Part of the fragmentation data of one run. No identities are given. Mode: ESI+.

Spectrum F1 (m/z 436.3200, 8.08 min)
mz,intensity
377.3052,100
419.2207,75
376.2952,28
378.2968,6
418.2952,4
420.1790,2
227.1326,2
335.2178,1

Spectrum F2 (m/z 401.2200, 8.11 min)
mz,intensity
201.0380,100
255.1405,51
329.1561,27
385.1138,26
383.2983,8
183.0584,7
311.1188,5
129.0906,3
273.1261,2
191.1359,2
219.1533,1
201.7644,1
365.3240,1
384.3083,1
111.0936,1
255.9856,1

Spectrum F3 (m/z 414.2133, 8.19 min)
mz,intensity
397.2524,100
396.2873,45
379.2422,24
313.2443,14
395.3346,13
369.2659,12
351.2419,11
356.3231,10
312.2638,9
256.2255,8
296.1594,7
368.2552,7
269.1147,7
370.2523,6
311.2731,6
378.1942,6
353.1873,6
326.9813,5
325.2764,5
270.2223,5
255.1965,5
354.2061,5

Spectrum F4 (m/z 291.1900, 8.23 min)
mz,intensity
273.2092,100
274.1684,55
209.2130,40
231.1232,21
149.0735,18
245.2121,14
263.2095,13
217.1852,11
255.2434,10
249.2278,9
163.2048,8
259.2535,8
233.1843,8
189.1453,7
247.2072,6
179.2137,6
175.2154,6
203.2479,6
141.1004,6
235.1677,5
123.1264,5
169.1293,5

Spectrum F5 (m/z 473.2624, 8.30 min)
mz,intensity
455.3464,100
456.3094,77
415.3742,32
437.4495,19
253.2253,18
371.2985,18
454.4954,17
441.3245,17
385.2345,17
265.1627,16
341.2814,15
417.3068,15
411.3695,14
409.3582,13
287.3306,13
357.2495,13
343.3626,12
372.9717,12
413.3009,12
425.5034,11
401.3357,11
436.7387,10

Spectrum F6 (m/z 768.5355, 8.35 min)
mz,intensity
751.5428,100
750.4788,78
733.5746,54
627.7977,39
683.2032,28
710.7053,27
760.1520,24
708.3276,23
709.6008,21
732.1122,20
691.4683,19
393.4679,19
680.5397,16
667.3627,14
693.4193,14
715.6055,13
578.4432,13
564.3440,12
465.3296,12
620.4419,11
704.6118,11
650.4747,11

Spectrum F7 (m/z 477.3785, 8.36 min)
mz,intensity
102.0359,100
376.2625,24
460.2067,18
364.3183,14
209.0382,12
459.3031,12
442.2410,5
390.3381,4
365.2764,3
419.3492,3
417.1969,2
445.3266,1
348.2627,1
337.2672,1
441.4406,1
460.9034,1

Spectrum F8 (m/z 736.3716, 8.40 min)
mz,intensity
473.2565,100
659.4081,63
287.1324,42
601.3500,16
701.4517,15
719.3197,10
474.2752,2
459.3568,2
660.4022,2
415.2509,1
501.4381,1
288.0031,1
301.1196,1

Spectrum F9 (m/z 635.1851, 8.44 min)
mz,intensity
617.5286,100
577.2141,89
603.4846,54
575.4960,43
616.8201,42
547.3453,29
449.3605,27
429.5263,25
600.3054,24
562.4581,24
329.2199,23
505.4124,20
618.5129,20
574.5884,19
483.3478,18
537.4017,15
479.4145,14
559.3450,14
527.3398,13
602.6282,13
461.2790,13
389.2400,13

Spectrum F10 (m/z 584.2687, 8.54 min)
mz,intensity
301.1595,100
507.3027,69
567.3572,43
321.1520,24
566.7024,21
287.1571,18
307.2129,10
483.2945,8
565.7520,6
549.4283,5
524.3507,4
523.3647,3
552.4422,3
526.3652,2
449.0568,2
469.1794,2
508.3109,2
521.3224,2
302.0906,2
485.4884,2
548.5687,1
283.1482,1

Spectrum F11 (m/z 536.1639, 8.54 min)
mz,intensity
299.0609,100
281.0504,68
149.0445,65
344.9754,33
415.0352,21
167.0550,16
359.0275,15
221.0837,12
326.9646,10
223.0630,9
341.0168,8
225.0422,8
239.0942,6
147.0652,6
355.0688,3
283.0291,2
399.0035,1
207.0310,1
285.0092,1

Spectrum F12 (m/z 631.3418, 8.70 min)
mz,intensity
613.3787,100
614.3082,67
519.4812,47
492.5299,43
573.2496,37
599.3843,32
537.4635,30
571.0689,27
578.3623,21
568.6937,17
501.4355,17
343.2592,16
371.3008,16
499.3131,15
587.3853,14
385.2545,14
365.3259,13
515.3855,13
245.1329,13
453.3030,13
595.4218,12
483.4398,12

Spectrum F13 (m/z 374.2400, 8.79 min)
mz,intensity
356.3861,100
357.2403,97
290.2655,29
339.2703,22
355.3963,22
318.2387,18
304.2385,15
160.1660,14
310.2124,14
314.0887,12
317.3412,12
328.3782,11
297.3011,11
311.1790,10
315.2935,9
342.3778,8
300.2076,8
329.3549,7
167.1425,6
338.3058,6
228.2242,6
332.3901,6

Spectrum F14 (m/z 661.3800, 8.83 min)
mz,intensity
602.3747,100
601.4150,99
653.0598,53
643.5632,46
642.7251,28
603.5106,19
531.4442,18
644.4510,18
530.5023,16
599.6209,15
598.3552,15
600.5402,14
625.4456,13
574.6759,13
629.8016,13
587.4603,12
529.3774,12
475.3505,11
615.5313,11
617.2180,11
583.3562,11
562.8229,10

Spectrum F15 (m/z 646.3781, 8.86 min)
mz,intensity
601.3695,100
529.3086,24
401.2628,14
201.0767,6
583.3658,5
602.0546,5
329.2418,3
511.4152,2

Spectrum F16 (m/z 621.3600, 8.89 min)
mz,intensity
201.1118,100
202.1151,84
203.1167,51
129.0543,45
404.2244,37
111.0439,33
183.1012,33
403.2219,32
184.1045,26
402.2194,23
604.3291,20
130.0577,19
204.1196,19
331.1644,18
256.1619,16
330.1622,15
112.0472,13
193.0492,12
577.1326,12
332.1671,12
185.1066,11
255.1585,11

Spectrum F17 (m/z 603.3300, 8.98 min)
mz,intensity
531.3350,100
403.2635,40
585.4108,32
402.2575,27
530.3412,25
401.2513,14
201.1349,14
513.3356,11
202.1120,9
331.1906,7
330.2155,6
529.3597,6
385.2661,5
203.1042,5
329.1913,5
384.2782,4
512.3802,3
567.4191,3
421.3116,2
457.3555,2
532.2836,2
475.2956,2

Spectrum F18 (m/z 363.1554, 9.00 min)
mz,intensity
345.2726,100
247.1165,56
303.1997,42
99.1085,23
346.2336,18
291.3347,15
331.2442,12
149.1570,11
307.2433,11
305.2049,10
319.3193,10
327.3232,9
317.3299,8
265.2129,8
306.2575,8
279.1691,7
278.2158,6
321.3017,5
209.0844,5
293.2238,5
304.0258,5
123.1334,5

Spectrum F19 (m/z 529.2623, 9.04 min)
mz,intensity
401.2773,100
511.3172,33
329.1419,25
201.1122,18
512.3836,6
383.2311,6
311.2077,5
419.3103,5
347.1967,3
467.3454,2
521.0195,2
183.2171,2
471.4356,2
429.3313,1
497.4842,1
493.3718,1
469.3663,1

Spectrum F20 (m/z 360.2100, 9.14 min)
mz,intensity
192.0684,100
191.0830,68
193.0919,49
162.0318,4
161.0648,2
173.0617,2
174.0934,2
325.1393,2
324.0653,2
135.0070,1
342.2442,1
163.1087,1

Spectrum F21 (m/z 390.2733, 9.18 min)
mz,intensity
372.2281,100
373.1534,72
306.1656,33
307.2104,29
293.1490,20
355.2413,17
316.1821,16
326.9563,10
308.1695,10
313.3355,9
223.1574,9
330.1033,8
332.2075,7
302.2554,7
362.3994,6
292.1516,6
358.2560,6
334.2579,6
374.0393,5
333.1870,5
185.0658,4
229.2762,4

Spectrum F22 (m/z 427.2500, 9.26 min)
mz,intensity
193.0492,100
359.0754,55
217.0855,53
341.0648,43
149.0230,34
410.2196,23
261.1115,16
199.0748,5
111.0439,1
185.1169,1

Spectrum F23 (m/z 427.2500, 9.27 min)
mz,intensity
341.0856,100
410.2837,88
193.0900,43
261.1785,8
217.1401,7
199.0995,7
341.7050,6
409.1959,4
391.1846,3
269.2112,3
359.0382,2
411.0420,2
315.2623,1
149.0027,1

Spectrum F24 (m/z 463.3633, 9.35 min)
mz,intensity
376.2583,100
407.0983,9
275.0073,4
156.0408,3
351.0325,3
212.9344,3
278.3165,3
170.1249,3
183.0475,3
189.9337,3
219.9185,2
256.0063,2
224.9953,2

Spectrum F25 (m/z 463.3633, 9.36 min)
mz,intensity
376.3174,100
446.1751,35
445.2664,22
407.2240,14
403.2066,7
405.3053,7
427.4551,4
417.3850,3
363.2422,3
277.2504,2
373.2759,2
401.4081,2
386.3357,2
390.3381,2
391.3365,1
404.3559,1
387.3677,1
431.3075,1
359.2642,1
375.3313,1
435.3672,1
406.4803,1

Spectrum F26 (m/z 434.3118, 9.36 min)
mz,intensity
376.2578,100
416.2873,81
115.0749,64
350.2421,61
129.0905,48
249.1588,19
98.9840,15
210.1843,12
97.0647,8
227.2113,8
417.2272,8
99.0438,7
397.9339,5
388.3519,5
332.2323,4
161.9738,4
400.3063,4

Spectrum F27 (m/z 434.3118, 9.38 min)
mz,intensity
416.3180,100
417.2670,86
376.3730,34
322.9637,7
334.6683,6
357.2132,5
399.3580,5
389.3406,5
374.2772,5
225.2532,4
418.2118,4
371.3096,4
210.1468,3
227.1842,3
169.2109,3
129.1240,3
323.9850,3
425.9653,2
378.0572,2
325.0566,2
322.0852,2
390.3299,2

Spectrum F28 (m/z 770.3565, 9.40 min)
mz,intensity
487.3002,100
693.3673,63
507.3359,46
301.1579,30
287.1193,22
473.3312,15
753.4723,12
635.3071,12
493.3127,10
321.2007,8
307.1627,5
752.5347,5
735.6477,2
508.0689,2
694.1887,2
488.1705,2
241.2269,1
485.4402,1

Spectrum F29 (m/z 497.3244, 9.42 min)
mz,intensity
479.4825,100
439.2997,73
410.2809,56
437.2650,35
480.2509,30
367.3252,20
409.4115,20
423.3721,17
421.4025,17
478.8812,16
461.4011,14
451.4476,14
403.3531,13
465.2855,13
452.6895,12
467.3191,9
438.2108,9
459.7747,9
307.1798,8
271.2136,8
311.1526,8
365.3345,8

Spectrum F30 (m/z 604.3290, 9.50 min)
mz,intensity
201.1115,100
187.0958,91
202.1148,52
388.2036,43
135.0799,42
188.0993,42
241.1426,41
183.1010,36
242.1460,31
129.0542,27
111.0438,27
255.1582,26
588.3080,25
256.1617,24
387.2002,23
184.1043,17
209.1164,15
136.0834,14
442.2509,11
101.0595,8
210.1198,7
112.0471,7

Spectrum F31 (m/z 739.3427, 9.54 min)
mz,intensity
721.5054,100
681.5386,73
704.5730,53
599.2853,49
722.4409,46
609.5441,44
549.3965,36
593.4216,34
459.2473,33
621.9461,29
467.4224,27
659.3954,27
472.3232,25
457.2712,25
623.4479,25
466.3727,22
696.2722,22
545.5404,21
679.3737,20
571.3589,20
714.8798,19
645.5892,19

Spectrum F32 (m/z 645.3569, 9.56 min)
mz,intensity
627.4062,100
587.4946,39
515.4219,35
628.4746,32
533.5013,29
609.6129,28
506.4920,27
585.4697,26
601.5013,22
532.6006,22
569.5951,18
455.5032,17
602.8708,17
503.3418,16
507.5753,15
441.4354,15
505.3896,13
575.2882,13
438.2895,12
557.5578,11
615.3953,10
589.0816,10

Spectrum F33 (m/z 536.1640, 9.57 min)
mz,intensity
299.0609,100
281.0503,68
149.0445,54
415.0354,46
344.9753,20
359.0273,15
167.0549,13
221.0837,13
223.0629,10
341.0167,10
326.9649,6
239.0942,6
147.0652,5
519.1268,5
225.0422,4
503.1065,3
355.0689,2
297.0822,2
283.0298,1

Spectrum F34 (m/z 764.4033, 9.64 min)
mz,intensity
687.4406,100
487.3309,83
501.3346,69
301.1666,53
747.4598,31
315.2167,16
629.3876,11
287.2350,11
615.3929,7
746.3456,4
688.4539,3
502.0141,3
579.6426,3
488.2948,2
241.1439,2
301.9797,1
429.2545,1
387.3571,1
441.3591,1

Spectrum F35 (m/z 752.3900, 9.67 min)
mz,intensity
675.4536,100
489.3396,93
488.3269,53
487.3229,33
287.1725,24
301.1774,23
302.1878,22
617.4357,21
735.5284,15
288.2375,13
303.2408,13
289.1889,12
475.3174,12
674.5428,11
673.4447,8
616.5108,7
734.4399,6
474.3679,5
717.4955,5
473.4285,3
689.4326,2
676.4669,2

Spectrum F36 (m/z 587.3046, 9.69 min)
mz,intensity
387.2593,100
201.1017,58
441.3045,54
515.3087,42
187.0350,31
255.1631,20
569.3921,17
241.2105,16
401.2648,9
529.3030,9
183.0500,8
570.4969,5
388.1112,5
555.4276,3
129.1211,3
442.3276,2
516.3578,2
202.0305,2
513.4610,2
552.4736,2
511.4527,2
551.5251,1

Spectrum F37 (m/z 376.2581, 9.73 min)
mz,intensity
293.2343,100
358.2963,100
302.1757,37
209.1407,12
359.3474,11
292.1753,9
341.2644,4

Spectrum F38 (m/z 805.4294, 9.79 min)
mz,intensity
720.4530,100
787.6241,73
620.6807,42
745.4672,39
414.2916,38
788.7004,37
675.6809,32
761.4543,24
717.4729,22
405.1494,21
786.9374,21
718.6526,21
603.6323,19
796.2208,19
685.1882,19
415.3445,17
647.3363,17
741.5164,17
606.7119,16
487.3818,16
769.5040,16
752.5659,16

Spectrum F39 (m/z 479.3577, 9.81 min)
mz,intensity
392.2532,100
308.1961,69
374.2425,42
423.1321,30
193.0618,15
393.2570,11
102.1276,9
179.0459,8
163.0511,7
309.1984,5
375.2460,4
103.1308,4
104.1068,3
479.3624,3
161.0357,3
369.1806,3
367.0692,3
341.2637,2
424.1379,2
447.1690,2
402.2373,2
123.0807,1

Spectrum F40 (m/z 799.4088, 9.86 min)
mz,intensity
741.3634,100
781.2817,22
763.3622,12
625.4089,10
683.5774,10
695.4996,9
379.4100,9
591.6703,8
782.1301,8
687.5585,7
487.3824,7
663.4261,7
742.3811,7
667.5176,7
772.6331,7
611.5177,7
767.5474,6
693.5808,6
712.7252,6
782.9445,5
551.5970,5
694.4417,5

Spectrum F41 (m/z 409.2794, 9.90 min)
mz,intensity
391.3377,100
392.3117,41
349.1762,21
374.3804,13
363.4096,11
373.4029,10
351.3461,9
140.1134,8
199.1533,6
377.2803,6
321.2732,5
367.2207,5
309.3317,4
335.3580,4
333.3757,4
123.1397,4
307.2905,4
375.2639,3
393.1794,3
255.2627,3
179.2158,3
181.1871,3

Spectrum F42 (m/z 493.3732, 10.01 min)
mz,intensity
392.2804,100
102.0608,88
475.4558,16
476.3519,8
325.1711,6
435.3993,5
209.1413,5
393.2156,5
134.9826,4
327.3148,4
433.2988,4
118.1059,3
381.3757,3
380.3295,2
419.2409,2
363.2306,2
457.5090,2
431.3752,2
306.8955,1
458.4518,1
461.2825,1
474.5342,1

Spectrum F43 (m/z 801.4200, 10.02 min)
mz,intensity
783.4027,100
742.5366,37
743.4078,25
682.4647,16
671.5264,14
765.4855,11
609.4865,11
699.5499,9
741.4952,8
601.4681,7
652.4316,7
645.4821,7
625.4415,6
757.4421,6
703.4728,5
707.4592,5
563.5886,4
655.3196,4
766.5785,4
720.2919,4
721.4758,4
543.2954,4

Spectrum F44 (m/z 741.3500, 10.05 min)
mz,intensity
111.0438,100
129.0542,76
323.1378,74
132.0440,66
201.1115,58
101.0595,35
183.1009,34
150.0544,32
269.0912,11
147.0648,10
106.0649,10
341.1479,8
395.1956,6
335.1378,6
255.1580,5
225.1019,4
204.1014,4
277.0592,3
251.0810,3
361.1192,3
160.1118,2
297.1585,2

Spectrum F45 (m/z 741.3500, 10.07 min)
mz,intensity
651.3285,100
669.3594,47
723.3914,29
697.4397,27
541.2666,26
451.1556,13
401.2130,9
607.3737,8
523.3401,7
201.0446,6
705.4926,5
323.1078,5
706.4177,5
329.1819,5
341.1403,5
469.1539,4
643.3702,4
652.0275,4
419.2595,4
681.3140,3
625.4171,3
724.3760,3

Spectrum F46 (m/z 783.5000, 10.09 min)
mz,intensity
766.3760,100
392.3728,59
765.4275,48
501.3305,19
747.3394,18
357.2936,14
707.3530,13
725.4139,12
723.5149,11
374.3271,11
774.8395,11
615.2957,11
465.3075,10
653.5656,9
695.5393,9
752.6991,9
748.5211,9
739.3777,9
507.2854,8
703.3293,7
487.3607,7
495.3898,7

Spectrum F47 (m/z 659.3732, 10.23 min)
mz,intensity
641.3350,100
601.4286,99
599.4140,71
616.2449,65
287.1694,63
642.3679,62
559.1690,59
473.3023,52
529.4509,51
615.4350,37
547.5670,32
627.5744,29
561.3423,25
624.5253,22
339.3023,19
600.2548,18
451.1507,16
621.5267,16
471.8019,15
456.7701,14
605.2913,13
439.3535,13

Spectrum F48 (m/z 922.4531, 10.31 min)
mz,intensity
287.1481,100
101.0595,79
473.2367,28
169.0854,23
227.1271,19
187.0958,17
111.0438,14
115.0750,9
201.1115,9
183.1010,8
241.1427,8
301.1636,6
255.1582,6
129.0542,5
259.1533,5
373.1844,5
659.3246,5
355.1739,5
387.2003,4
413.2156,4
315.1790,2
245.1376,2

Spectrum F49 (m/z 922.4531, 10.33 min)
mz,intensity
887.5232,100
659.3540,100
473.2538,63
845.4919,52
287.1393,28
787.4734,23
687.4755,11
501.2965,10
905.6305,8
645.3885,7
701.5004,6
459.3351,6
487.3586,5
301.2167,5
773.5127,5
601.3867,5
659.9556,4
587.3452,3
573.3511,3
445.2797,3
315.1901,2
259.1859,2

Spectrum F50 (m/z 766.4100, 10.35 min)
mz,intensity
101.0595,100
301.1638,62
115.0751,52
302.1669,51
303.1690,30
102.0628,20
287.1480,16
241.1427,16
183.1010,15
187.0959,15
255.1583,14
201.1115,14
116.0784,13
288.1519,12
503.2743,10
242.1460,10
256.1617,9
129.0542,9
315.1789,9
489.2581,8
184.1044,8
316.1833,8

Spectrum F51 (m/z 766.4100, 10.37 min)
mz,intensity
689.4539,100
503.3553,77
502.3565,42
301.1783,33
489.3343,30
501.3599,27
302.1816,25
488.4001,24
749.6063,19
303.2635,19
631.4825,14
688.5187,12
748.7849,10
487.3283,9
630.4402,6
316.3410,5
315.2913,5
287.1675,4
687.5387,4
317.2767,4
289.1875,3
288.1849,3

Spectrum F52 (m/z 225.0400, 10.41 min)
mz,intensity
209.0281,100
211.0075,48
207.1117,29
123.0548,18
141.0651,16
197.0954,14
105.0332,11
166.9568,11
208.0318,9
165.0538,8
210.0112,6

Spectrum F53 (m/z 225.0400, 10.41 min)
mz,intensity
209.0607,100
208.0604,25
207.1622,22
211.0560,6
179.2150,3
210.0597,3
165.1125,2
167.1349,2
123.1632,2
137.1428,2
197.1855,2
189.1030,2
109.0903,1
183.1836,1
141.1403,1

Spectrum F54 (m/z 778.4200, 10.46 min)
mz,intensity
501.2891,100
761.4961,89
701.4520,85
315.1761,38
301.1522,33
515.3377,30
760.8088,12
629.3732,9
643.4993,4
700.4951,2
702.4858,2
762.5361,2
689.4752,2
255.2724,2
401.2787,1
241.1514,1
502.4470,1
387.2076,1
743.5204,1
587.5054,1
593.6854,1
441.3258,1

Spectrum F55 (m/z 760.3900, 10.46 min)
mz,intensity
111.0438,100
201.1115,85
129.0542,79
187.0957,65
324.1411,58
323.1376,54
202.1148,40
183.1009,37
184.0726,36
325.1439,32
132.0440,29
101.0595,28
149.0443,22
188.0992,22
112.0471,21
130.0575,19
299.0608,18
184.1045,18
147.0648,16
281.0505,16
203.1165,15
169.0853,14

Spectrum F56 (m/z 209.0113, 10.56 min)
mz,intensity
135.0800,100
107.0490,5
135.1164,3
153.1270,3
125.0957,3
95.0853,3
121.1009,2
109.1010,2
107.0852,2
191.1418,1
163.1116,1
149.1324,1
139.1114,1
149.0956,1
151.0749,1
167.1420,1
167.1062,1

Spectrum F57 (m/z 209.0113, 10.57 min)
mz,intensity
191.2042,100
135.0323,76
192.9384,39
151.0758,20
153.1117,20
163.1499,17
167.0694,15
149.1200,12
165.2044,11
194.9182,8
194.0172,5
137.0300,3
113.1115,3
85.0518,2
107.1419,2
190.1100,2
127.0707,2
173.1430,2
167.9510,1
124.0162,1
96.0037,1
166.1522,1

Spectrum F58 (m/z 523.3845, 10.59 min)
mz,intensity
132.0588,100
505.2335,78
523.3895,35
465.3696,27
506.3765,23
385.2909,17
507.0752,14
421.3055,12
463.3583,10
460.4735,6
491.2841,6
392.3137,5
435.3568,5
393.3459,5
351.1519,5
447.3817,5
423.3030,4
487.3310,4
515.0812,4
391.3327,4
279.1404,4
429.3940,3

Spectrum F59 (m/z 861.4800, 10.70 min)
mz,intensity
802.6295,100
801.6963,70
843.3995,62
803.4745,61
676.7271,58
731.5216,44
829.4724,27
771.2953,25
825.5458,24
675.6198,23
773.6804,23
402.1799,23
401.2870,22
798.5065,22
789.5658,22
674.4152,20
852.6926,18
730.5132,18
573.4507,16
831.7150,16
817.1395,15
844.6523,14

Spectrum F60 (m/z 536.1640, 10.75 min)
mz,intensity
299.0609,100
281.0504,70
149.0445,53
415.0354,46
344.9756,20
359.0275,14
167.0550,13
221.0837,12
223.0629,11
341.0166,10
239.0943,7
326.9647,6
147.0653,5
225.0423,4
503.1061,3
355.0686,3
297.0820,1
283.0286,1

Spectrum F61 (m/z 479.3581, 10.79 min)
mz,intensity
392.2527,100
308.1957,65
374.2421,40
367.2680,17
341.2658,9
102.1275,8
104.1071,5
438.8035,3
451.6726,3
113.1388,3

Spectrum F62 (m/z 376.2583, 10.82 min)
mz,intensity
358.2553,100
293.2134,94
292.2608,34
359.2449,32
302.2987,31
306.2332,24
209.1050,18
341.2717,15
291.2237,13
318.3293,12
274.2956,9
275.3168,7
331.2866,7
259.1892,6
260.2361,5
99.1374,4
313.2605,4
340.3388,4
97.1159,4

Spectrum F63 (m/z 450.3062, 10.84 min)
mz,intensity
191.1059,100
135.0798,38
308.1954,29
161.0957,12
374.2429,11
283.1087,8
392.2513,6
173.0944,4
209.0703,3
265.0976,3
107.0492,2
316.0829,2
227.0789,2
362.3116,2
406.8460,2
276.1563,2
305.0491,2
97.0644,2
408.2179,2
198.2144,2
96.8581,2
155.1253,1

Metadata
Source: Homo sapiens
Acquired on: LTQ Orbitrap Velos
Sample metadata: material: primary lung fibroblasts; method: lipidomics LC-MS/MS, HSST3 column, positive mode; treatment: icMERS-CoV infection; time: 0 h
Data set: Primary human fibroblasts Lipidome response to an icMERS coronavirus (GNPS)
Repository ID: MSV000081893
